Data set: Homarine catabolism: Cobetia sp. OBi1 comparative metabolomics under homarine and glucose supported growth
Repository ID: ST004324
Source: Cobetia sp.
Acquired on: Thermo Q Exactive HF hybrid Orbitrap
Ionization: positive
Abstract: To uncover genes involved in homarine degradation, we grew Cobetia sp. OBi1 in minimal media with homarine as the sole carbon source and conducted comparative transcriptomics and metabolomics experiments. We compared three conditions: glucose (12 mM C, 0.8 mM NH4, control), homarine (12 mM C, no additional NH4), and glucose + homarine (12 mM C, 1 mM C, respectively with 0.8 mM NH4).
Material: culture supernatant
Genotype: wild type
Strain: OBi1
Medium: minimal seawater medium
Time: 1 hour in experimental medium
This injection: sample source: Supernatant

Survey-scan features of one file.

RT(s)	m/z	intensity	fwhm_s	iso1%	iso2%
1109	126.103	1.8e4	56	-	-
1109	135.067	1.7e4	15	-	-
1109	70.041	1.7e4	24	-	-
1109	126.078	1.6e4	46	-	-
1109	378.875	1.6e4	9	-	-
1111	74.061	1.3e5	128	-	-
1111	96.045	9.6e4	4	-	-
1111	316.189	1.8e4	30	-	-
1112	71.061	1.2e5	36	-	-
1112	210.029	2.8e4	70	-	-
1114	195.123	1.7e4	36	-	-
1114	251.957	2.0e4	75	-	-
1114	186.186	1.7e4	26	-	-
1115	74.061	1.3e5	4	-	-
1116	183.018	2.4e4	71	-	-
1117	73.077	9.4e4	6	-	-
1117	371.891	2.5e4	109	-	-
1119	375.117	2.0e4	23	-	-
1120	307.914	2.1e4	33	-	-
1121	103.087	9.5e4	4	-	-
1121	290.975	4.5e4	122	-	-
1122	345.887	1.9e4	84	-	-
1122	128.071	1.6e4	103	-	-
1123	208.021	2.6e4	59	-	-
1123	246.891	1.7e4	92	-	-
1124	232.912	3.1e4	114	-	-
1125	347.980	2.9e4	101	-	-
1126	271.943	3.4e4	70	-	-
1126	61.068	2.1e4	147	-	-
1128	239.965	1.9e4	11	-	-
1129	294.124	2.1e4	135	-	-
1129	492.324	1.8e4	102	-	-
1129	154.098	1.6e4	7	-	-
1130	97.077	1.3e5	59	-	-
1130	115.051	1.6e4	137	-	-
1132	101.072	1.5e5	50	-	-
1132	198.009	1.8e4	114	-	-
1132	440.876	2.1e4	10	-	-
1133	140.082	5.5e4	145	-	-
1133	84.081	1.8e4	33	-	-
1134	74.061	1.4e5	17	-	-
1134	305.919	3.9e4	111	-	-
1134	330.968	1.9e4	105	-	-
1135	139.988	1.4e5	14	-	-
1135	122.007	1.0e5	59	-	-
1136	183.010	3.2e4	100	-	-
1136	131.082	1.7e4	23	-	-
1138	120.973	8.4e4	151	-	-
1141	74.061	1.3e5	7	-	-
1143	101.072	1.5e5	8	-	-
1143	324.077	1.7e4	31	-	-
1147	75.056	1.2e5	77	-	-
1150	270.909	2.5e4	96	-	-
1150	142.948	1.6e4	13	-	-
1151	422.867	1.8e4	28	-	-
1152	292.971	2.2e4	86	-	-
1152	163.098	1.7e4	57	-	-
1154	126.078	1.9e4	59	-	-
1155	101.072	1.5e5	19	-	-
1156	373.946	2.2e4	76	-	-
1157	280.984	4.1e4	343	-	-
1159	212.212	1.9e4	328	-	-
1159	113.046	1.7e4	12	-	-
1160	112.062	1.3e5	16	-	-
1160	85.052	2.7e4	9	-	-
1160	86.097	1.8e4	33	-	-
1161	84.064	1.4e5	9	-	-
1161	96.045	1.0e5	164	-	-
1162	98.072	1.2e5	9	-	-
1162	374.904	7.0e4	295	-	-
1162	274.994	3.8e4	215	-	-
1162	178.123	1.9e4	134	-	-
1163	129.103	1.8e4	148	-	-
1163	162.009	1.7e4	45	-	-
1164	97.077	1.3e5	27	-	-
1165	375.117	1.8e4	100	-	-
1166	75.056	1.2e5	7	-	-
1168	154.098	1.8e4	38	-	-
1169	317.046	4.2e4	303	-	-
1169	257.968	3.0e4	153	-	-
1169	244.934	1.6e4	12	-	-
1170	117.103	1.9e4	65	-	-
1170	186.186	1.8e4	86	-	-
1171	323.063	3.3e4	179	-	-
1171	308.948	1.9e4	28	-	-
1171	136.076	1.6e4	49	-	-
1177	175.119	4.3e4	42	-	-
1177	145.986	2.3e4	64	-	-
1178	101.072	1.5e5	25	-	-
1178	97.077	1.2e5	16	-	-
1178	312.041	1.8e4	25	-	-
1179	75.056	1.2e5	17	-	-
1180	74.061	1.5e5	37	-	-
1181	125.038	1.0e5	320	-	-
1182	216.095	2.0e4	79	-	-
1183	74.061	1.5e5	9	-	-
1183	86.061	9.9e4	120	-	-
1183	98.995	1.7e4	22	-	-
1184	87.056	1.1e5	391	-	-
1184	339.028	2.2e4	148	-	-
1185	221.017	6.6e4	385	-	-
1186	75.056	1.2e5	25	-	-
1188	335.978	1.7e4	72	-	-
1191	99.092	1.8e4	56	-	-
1192	256.984	3.7e4	326	-	-
1192	333.056	1.9e4	205	-	-
1192	67.042	1.7e4	95	-	-
1193	453.879	1.6e4	9	-	-
1194	187.945	2.3e4	95	-	-
1194	137.082	2.0e4	130	-	-
1194	77.039	1.7e4	40	-	-
1194	297.050	1.7e4	32	-	-
1195	101.072	1.5e5	33	-	-
1195	120.973	9.6e4	49	-	-
1196	126.055	1.7e4	238	-	-
1196	156.077	1.6e4	43	-	-
1196	199.006	1.6e4	83	-	-
1198	492.324	1.8e4	57	-	-
1200	71.061	1.2e5	77	-	-
1202	72.045	2.0e4	349	-	-
1203	111.040	3.2e4	54	-	-
1203	301.068	2.4e4	282	-	-
1203	438.842	2.3e4	193	-	-
1203	219.990	2.0e4	72	-	-
1203	230.065	1.6e4	39	-	-
1204	145.986	1.7e4	67	-	-
1206	346.983	2.6e4	258	-	-
1207	151.098	1.9e4	205	-	-
1208	124.087	1.5e5	45	-	-
1208	84.064	1.3e5	30	-	-
1208	273.960	4.1e4	252	-	-
1208	453.903	2.8e4	121	-	-
1209	181.048	3.7e4	63	-	-
1209	274.911	2.5e4	30	-	-
1210	375.938	6.3e4	361	21	-
1210	422.866	1.9e4	84	-	-
1210	302.869	1.7e4	26	-	-
1215	163.033	5.5e4	279	-	-
1215	237.001	2.9e4	178	-	-
1215	114.055	1.8e4	50	-	-
1215	146.926	1.7e4	84	-	-
1217	250.051	1.7e4	52	-	-
1219	126.078	1.8e4	34	-	-
1220	165.071	3.4e4	64	-	-
1220	125.091	1.7e4	33	-	-
1222	378.901	3.7e4	159	-	-
1222	440.876	1.8e4	33	-	-
1224	97.077	1.2e5	82	-	-
1225	120.973	1.1e5	32	-	-
1225	217.108	2.3e4	45	-	-
1227	101.072	1.5e5	4	-	-
1227	161.999	3.0e4	106	-	-
1227	144.043	2.4e4	171	-	-
1228	98.072	1.3e5	86	-	-
1228	166.065	1.1e5	471	-	-
1229	224.979	1.7e4	23	-	-
1231	188.942	2.7e4	163	-	-
1232	86.061	1.1e5	65	-	-
1232	78.956	4.9e4	365	-	-
1232	179.011	4.1e4	207	-	-
1233	101.072	1.3e5	9	-	-
1234	418.894	4.7e4	263	31	-
1234	124.076	1.7e4	57	-	-
1235	256.264	1.7e4	79	-	-
1235	316.189	1.7e4	13	-	-
1238	179.990	1.7e4	39	-	-
1239	72.082	1.4e5	49	-	-
1240	351.938	4.6e4	312	-	-
1240	71.061	1.2e5	23	-	-
1240	224.979	1.9e4	8	-	-
1241	124.042	9.2e4	361	-	-
1241	123.008	2.0e4	183	-	-
1242	124.044	3.6e4	101	-	-
1243	75.056	1.2e5	36	-	-
1244	61.042	1.9e4	19	-	-
1244	440.876	1.7e4	51	-	-
1245	120.973	1.1e5	31	-	-
1246	143.155	1.7e4	33	-	-
1248	144.102	1.7e4	56	-	-
1249	273.254	1.8e4	8	-	-
1249	170.926	1.8e4	25	-	-
1251	75.056	1.3e5	13	-	-
1251	142.087	2.3e4	122	-	-
1252	126.055	1.8e4	21	-	-
1253	492.324	1.8e4	71	-	-
1253	119.061	1.6e4	25	-	-
1255	140.021	6.2e4	471	-	-
1255	166.046	2.5e4	32	-	-
1255	297.050	1.8e4	15	-	-
1256	174.001	1.7e4	34	-	-
1260	124.004	2.5e4	100	-	-
1261	181.031	2.3e4	67	-	-
1261	128.107	1.9e4	97	-	-
1261	98.995	1.8e4	82	-	-
1263	196.108	8.9e4	4	-	-
1264	239.923	2.3e4	153	-	-
1264	311.945	1.7e4	23	-	-
1265	222.966	2.6e4	29	-	-
1265	302.102	1.7e4	8	-	-
1265	230.065	1.7e4	29	-	-
1267	181.939	3.6e4	30	-	-
1267	274.911	2.2e4	57	-	-
1267	275.941	2.2e4	71	-	-
1267	260.998	2.0e4	70	-	-
1268	178.903	3.1e4	132	-	-
1268	177.977	2.2e4	149	-	-
1269	336.326	1.9e4	123	-	-
1270	143.049	3.1e4	134	-	-
1270	102.014	2.3e4	177	-	-
1270	199.006	1.8e4	62	-	-
1270	419.916	1.7e4	26	-	-
1271	259.917	2.2e4	35	-	-
1271	145.986	1.7e4	63	-	-
1271	101.985	1.6e4	9	-	-
1272	157.029	7.8e4	298	-	-
1272	158.166	1.7e4	38	-	-
1274	143.155	1.9e4	40	-	-
1275	406.888	2.2e4	85	-	-
1275	300.924	2.1e4	245	-	-
1275	217.008	2.0e4	161	-	-
1277	75.056	1.3e5	7	-	-
1277	256.264	1.9e4	47	-	-
1277	339.028	1.9e4	25	-	-
1277	250.051	1.8e4	23	-	-
1278	343.896	2.2e4	182	-	-
1278	199.997	2.0e4	108	-	-
1279	340.916	3.0e4	153	-	-
1280	97.077	1.1e5	23	-	-
1281	92.071	2.8e4	107	-	-
1281	233.968	2.2e4	203	-	-
1282	98.072	1.3e5	17	-	-
1282	422.866	1.9e4	32	-	-
1283	142.948	1.7e4	113	-	-
1283	219.930	1.6e4	61	-	-
1284	75.056	1.3e5	7	-	-
1285	277.924	2.3e4	25	-	-
1286	182.078	4.5e4	132	-	-
1288	375.117	2.1e4	18	-	-
1288	211.170	1.8e4	78	-	-
1289	70.041	1.8e4	7	-	-
1289	230.065	1.7e4	31	-	-
1290	125.038	1.1e5	97	-	-
1290	229.200	4.0e4	233	-	-
1290	85.052	2.1e4	33	-	-
1290	97.052	1.7e4	7	-	-
1291	239.965	2.2e4	181	-	-
1291	122.970	2.1e4	60	-	-
1291	337.941	1.9e4	148	-	-
1292	98.072	1.3e5	8	-	-
1292	75.056	1.3e5	9	-	-
1292	86.061	1.1e5	18	-	-
1292	143.011	3.3e4	383	-	-
1292	73.066	1.7e4	9	-	-
1292	294.124	1.7e4	31	-	-
1292	129.103	1.7e4	49	-	-
1293	96.045	1.2e5	21	-	-
1293	75.101	1.1e5	64	-	-
1293	165.068	9.2e4	467	-	-
1293	261.947	5.2e4	183	-	-
1293	413.885	2.2e4	157	-	-
1293	273.127	1.9e4	42	-	-
1293	226.937	5.7e4	180	-	-
1295	536.166	1.8e4	14	-	-
1296	212.986	4.5e4	204	-	-
1296	250.892	2.1e4	175	-	-
1296	375.902	2.1e4	137	-	-
1297	91.051	7.9e4	208	-	-
1297	251.979	2.1e4	185	-	-
1297	353.936	2.1e4	97	-	-
1298	260.913	4.4e4	147	-	-
1298	60.067	2.8e4	8	-	-
1298	324.077	2.1e4	60	-	-
1298	170.926	1.8e4	31	-	-
1299	119.040	1.3e5	281	-	-
1299	96.045	1.0e5	4	-	-
1299	259.148	6.7e4	75	-	-
1299	182.024	3.4e4	117	-	-
1299	292.909	3.1e4	112	-	-
1300	268.894	8.4e4	179	-	-
1300	296.927	6.4e4	169	-	-
1300	98.061	2.6e4	105	-	-
1300	164.930	1.8e4	52	-	-
1301	186.944	1.5e5	271	-	-
1301	122.007	1.3e5	151	-	-
1301	73.040	1.2e5	207	-	-
1301	86.061	1.0e5	6	-	-
1301	96.958	1.0e5	162	-	-
1301	297.961	9.2e4	286	-	-
1301	197.009	8.7e4	232	-	-
1301	197.017	8.5e4	312	-	-
1301	195.975	5.5e4	179	-	-
1301	220.920	3.7e4	101	-	-
1301	308.886	2.9e4	66	-	-
1301	155.107	1.9e4	47	-	-
1301	335.979	1.8e4	19	-	-
1301	160.902	1.7e4	62	-	-
1302	98.072	1.5e5	17	-	-
1302	215.974	4.5e4	120	-	-
1302	334.090	2.3e4	160	-	-
1302	90.056	1.7e4	86	-	-
1303	107.061	1.7e4	87	-	-
1304	274.944	2.9e4	88	-	-
1304	240.957	2.0e4	65	-	-
1304	375.117	2.0e4	13	-	-
1304	136.076	1.7e4	54	-	-
1305	118.087	1.5e5	8	-	-
1305	116.002	5.8e4	153	-	-
1305	359.923	2.3e4	158	-	-
1305	234.186	2.0e4	132	-	-
1305	219.971	1.9e4	13	-	-
1305	252.916	1.6e4	37	-	-
1306	155.982	3.3e4	89	-	-
1306	180.003	3.0e4	16	-	-
1307	236.898	4.5e4	125	-	-
1307	440.876	1.9e4	22	-	-
1308	171.960	4.4e4	156	-	-
1309	219.983	6.7e4	158	-	-
1309	284.868	2.3e4	105	-	-
1309	375.926	1.9e4	142	-	-
1309	75.101	1.0e5	9	-	-
1309	129.957	1.9e4	34	-	-
1310	75.056	1.4e5	19	-	-
1310	87.056	1.2e5	60	-	-
1311	82.015	2.9e4	209	-	-
1312	136.950	9.1e4	203	-	-
1312	218.949	4.9e4	111	-	-
1312	218.896	4.4e4	168	-	-
1312	180.964	3.5e4	72	-	-
1312	100.025	3.1e4	50	-	-
1312	211.952	2.8e4	135	-	-
1312	184.920	2.2e4	206	-	-
1312	188.128	1.9e4	68	-	-
1312	98.985	1.7e4	24	-	-
1313	122.007	1.3e5	14	-	-
1313	198.001	8.0e4	296	-	-
1313	168.946	7.2e4	196	-	-
1313	234.918	6.5e4	192	-	-
1313	304.937	5.9e4	195	-	-
1313	378.875	2.4e4	95	-	-
1313	130.933	2.4e4	24	-	-
1313	335.908	2.4e4	157	-	-
1313	438.842	2.0e4	59	-	-
1313	137.050	1.9e4	149	-	-
1313	339.028	1.9e4	9	-	-
1313	302.869	1.8e4	83	-	-
1313	400.885	1.7e4	12	-	-
1313	174.001	1.6e4	7	-	-
1314	120.024	4.9e4	89	-	-
1314	121.973	1.8e4	97	-	-
1315	203.956	1.5e5	287	-	-
1315	161.050	7.0e4	186	-	-
1316	198.962	1.9e4	132	-	-
1318	102.067	1.1e5	4	-	-
1318	143.082	1.0e5	4	-	-
